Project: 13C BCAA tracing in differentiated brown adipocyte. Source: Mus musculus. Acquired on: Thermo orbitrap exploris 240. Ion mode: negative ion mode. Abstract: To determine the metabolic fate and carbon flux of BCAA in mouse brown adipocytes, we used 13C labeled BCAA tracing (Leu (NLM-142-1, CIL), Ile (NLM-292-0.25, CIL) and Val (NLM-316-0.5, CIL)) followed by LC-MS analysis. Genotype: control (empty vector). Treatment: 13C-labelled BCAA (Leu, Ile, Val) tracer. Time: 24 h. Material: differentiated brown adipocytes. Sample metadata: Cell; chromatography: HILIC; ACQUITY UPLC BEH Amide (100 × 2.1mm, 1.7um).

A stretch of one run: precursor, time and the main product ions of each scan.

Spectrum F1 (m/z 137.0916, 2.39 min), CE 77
<masses>63.9625 79.9574 80.9652 90.0827 93.9731 111.9376 119.9762 120.9841 125.9630 137.0916</masses>
<heights>0.03 1.00 0.36 0.26 0.25 0.04 0.06 0.09 0.11 0.30</heights>

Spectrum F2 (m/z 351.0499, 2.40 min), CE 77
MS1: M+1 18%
<masses>59.0139 61.9885 79.9574 96.9604 121.0296 122.0330 122.9759 123.0344 181.0000 255.2327</masses>
<heights>0.13 0.20 0.20 0.09 1.00 0.33 0.27 0.13 0.05 0.39</heights>

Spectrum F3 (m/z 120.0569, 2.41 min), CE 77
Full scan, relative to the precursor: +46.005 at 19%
<masses>40.0193 45.9934 61.9884 79.9574 80.0269 89.9656 91.0586 93.0346 108.0217 120.0570</masses>
<heights>0.04 0.03 0.78 1.00 0.03 0.03 0.04 0.32 0.11 0.31</heights>

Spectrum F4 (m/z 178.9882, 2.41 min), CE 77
<masses>41.9985 59.0139 79.9574 80.9568 80.9652 106.9810 121.0295 122.9761 123.0360 137.9946</masses>
<heights>1.00 0.07 0.62 0.08 0.24 0.11 0.28 0.13 0.04 0.65</heights>

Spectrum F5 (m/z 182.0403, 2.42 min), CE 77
<masses>41.9985 74.0523 79.9574 80.9652 81.9532 106.9809 118.0788 119.0818 124.0076 182.0403</masses>
<heights>0.02 0.02 0.86 0.11 0.04 0.19 0.03 0.02 0.05 1.00</heights>

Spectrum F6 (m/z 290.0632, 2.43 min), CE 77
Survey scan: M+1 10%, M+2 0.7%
<masses>61.9883</masses>
<heights>1.00</heights>

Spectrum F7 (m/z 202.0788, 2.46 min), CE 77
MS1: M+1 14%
<masses>59.0139 121.0296</masses>
<heights>0.06 1.00</heights>

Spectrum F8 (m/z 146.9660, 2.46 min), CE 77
<masses>45.9935 61.9884 146.9660</masses>
<heights>0.03 1.00 0.02</heights>

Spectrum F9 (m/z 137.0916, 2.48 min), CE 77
<masses>46.0015 79.9574 80.9652 90.0827 93.9730 111.9376 119.9762 120.9840 125.9630 137.0916</masses>
<heights>0.02 0.70 0.34 0.84 0.16 0.04 0.04 0.05 0.06 1.00</heights>

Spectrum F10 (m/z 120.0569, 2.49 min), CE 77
<masses>40.0193 41.9985 45.9934 61.9884 77.9697 79.9574 89.9654 93.0346 108.0216 120.0571</masses>
<heights>0.03 0.02 0.05 0.98 0.02 1.00 0.02 0.23 0.09 0.26</heights>

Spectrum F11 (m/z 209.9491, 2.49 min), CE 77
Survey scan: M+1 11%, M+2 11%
<masses>61.9884 81.9533 107.9263 124.9716 154.9473 209.9491</masses>
<heights>1.00 0.01 0.01 0.02 0.02 0.24</heights>

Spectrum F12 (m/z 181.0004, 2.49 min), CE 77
<masses>41.9986 59.0139 79.9574 80.9652 106.9812 121.0295 122.9759 137.9946 163.0072 181.0005</masses>
<heights>0.78 0.05 0.72 1.00 0.05 0.19 0.16 0.54 0.15 0.57</heights>

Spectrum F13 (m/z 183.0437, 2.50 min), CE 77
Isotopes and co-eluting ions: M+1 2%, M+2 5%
<masses>68.9958 75.0555 79.9574 80.9652 106.9809 112.9856 117.0661 119.0817 124.0075 183.0436</masses>
<heights>0.01 0.02 0.55 0.06 0.10 0.01 0.02 0.03 0.03 1.00</heights>

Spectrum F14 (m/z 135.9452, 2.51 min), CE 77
<masses>61.9883 66.0098 79.9574 80.9652 89.0793 90.0827 108.0457 109.9421 118.9684 135.9452</masses>
<heights>0.07 0.08 0.04 0.02 0.28 0.31 0.04 1.00 0.03 0.77</heights>

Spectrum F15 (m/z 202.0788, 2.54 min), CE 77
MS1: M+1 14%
<masses>59.0139 121.0296 122.0329</masses>
<heights>0.08 1.00 0.01</heights>

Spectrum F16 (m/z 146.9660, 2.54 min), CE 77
<masses>45.9935 61.9884 87.0088 146.9660</masses>
<heights>0.03 1.00 0.02 0.02</heights>

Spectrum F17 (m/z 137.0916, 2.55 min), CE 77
<masses>63.9625 73.0480 79.9574 80.9652 90.0827 93.9730 119.9762 120.9841 125.9630 137.0916</masses>
<heights>0.02 0.03 0.66 0.44 0.77 0.11 0.04 0.04 0.04 1.00</heights>

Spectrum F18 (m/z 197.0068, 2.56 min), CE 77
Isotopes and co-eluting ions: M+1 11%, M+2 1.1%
<masses>85.0408 86.9701 87.0088 127.0014 134.8653</masses>
<heights>0.01 0.02 1.00 0.05 0.02</heights>

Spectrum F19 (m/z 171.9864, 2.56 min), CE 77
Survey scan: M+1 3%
<masses>41.9985 45.9935 61.9884 87.0088 101.9809 134.8656 136.8628 154.9476</masses>
<heights>0.01 0.03 1.00 0.12 0.04 0.03 0.02 0.02</heights>

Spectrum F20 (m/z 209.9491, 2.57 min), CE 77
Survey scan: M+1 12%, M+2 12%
<masses>61.9884 124.9717 209.9491</masses>
<heights>1.00 0.02 0.26</heights>

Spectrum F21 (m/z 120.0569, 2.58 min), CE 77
<masses>40.0193 45.9934 61.9884 79.9574 89.9656 91.0587 93.0346 93.9730 108.0219 120.0571</masses>
<heights>0.02 0.05 1.00 1.00 0.02 0.02 0.11 0.02 0.03 0.16</heights>

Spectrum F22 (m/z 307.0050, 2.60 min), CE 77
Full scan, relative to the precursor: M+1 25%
<masses>61.9883 79.9574 80.9652 87.0088 108.9908 127.0013 137.9868 146.9660 197.0068 237.0082</masses>
<heights>0.08 0.04 0.02 1.00 0.01 0.08 0.11 0.02 0.19 0.02</heights>

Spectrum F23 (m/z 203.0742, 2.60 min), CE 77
<masses>59.0139 59.9862 61.3770 65.5937 67.3672 77.7539 121.0295 144.6814 174.6092 176.7786</masses>
<heights>0.16 0.11 0.11 0.11 0.13 0.12 1.00 0.12 0.10 0.11</heights>

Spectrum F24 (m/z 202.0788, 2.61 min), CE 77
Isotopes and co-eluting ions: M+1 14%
<masses>59.0139 71.9454 87.0089 92.9282 117.9243 117.9291 121.0296 126.8949 132.0822 137.9405</masses>
<heights>0.16 0.02 0.04 0.03 0.02 0.04 1.00 0.02 0.02 0.03</heights>

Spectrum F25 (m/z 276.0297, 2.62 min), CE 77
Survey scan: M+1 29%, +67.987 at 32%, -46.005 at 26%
<masses>61.9884 80.9653 85.0407 87.0091 97.0409 113.0359 139.0515 149.0361 166.0623 194.0573</masses>
<heights>0.12 0.48 0.12 0.05 0.11 0.07 0.17 0.05 1.00 0.17</heights>

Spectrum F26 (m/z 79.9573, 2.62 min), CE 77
<masses>54.8912 79.9574</masses>
<heights>0.01 1.00</heights>

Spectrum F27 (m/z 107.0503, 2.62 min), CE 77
<masses>106.0425 107.0503</masses>
<heights>0.02 1.00</heights>

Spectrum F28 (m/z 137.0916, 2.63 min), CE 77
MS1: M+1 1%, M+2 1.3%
<masses>73.0480 79.9574 80.9652 90.0827 93.9730 119.0811 119.9762 120.9840 125.9629 137.0916</masses>
<heights>0.03 0.52 0.28 0.78 0.11 0.02 0.04 0.04 0.04 1.00</heights>

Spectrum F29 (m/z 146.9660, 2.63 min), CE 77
<masses>45.9935 61.9884 87.0088 146.9660</masses>
<heights>0.03 1.00 0.03 0.01</heights>

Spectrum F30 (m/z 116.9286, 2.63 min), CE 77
<masses>41.0033 43.0100 44.9982 59.0138 71.0139 72.0173 73.0206 87.0087 99.9258 116.9287</masses>
<heights>0.01 0.01 0.01 0.02 0.02 0.01 0.01 0.01 0.33 1.00</heights>
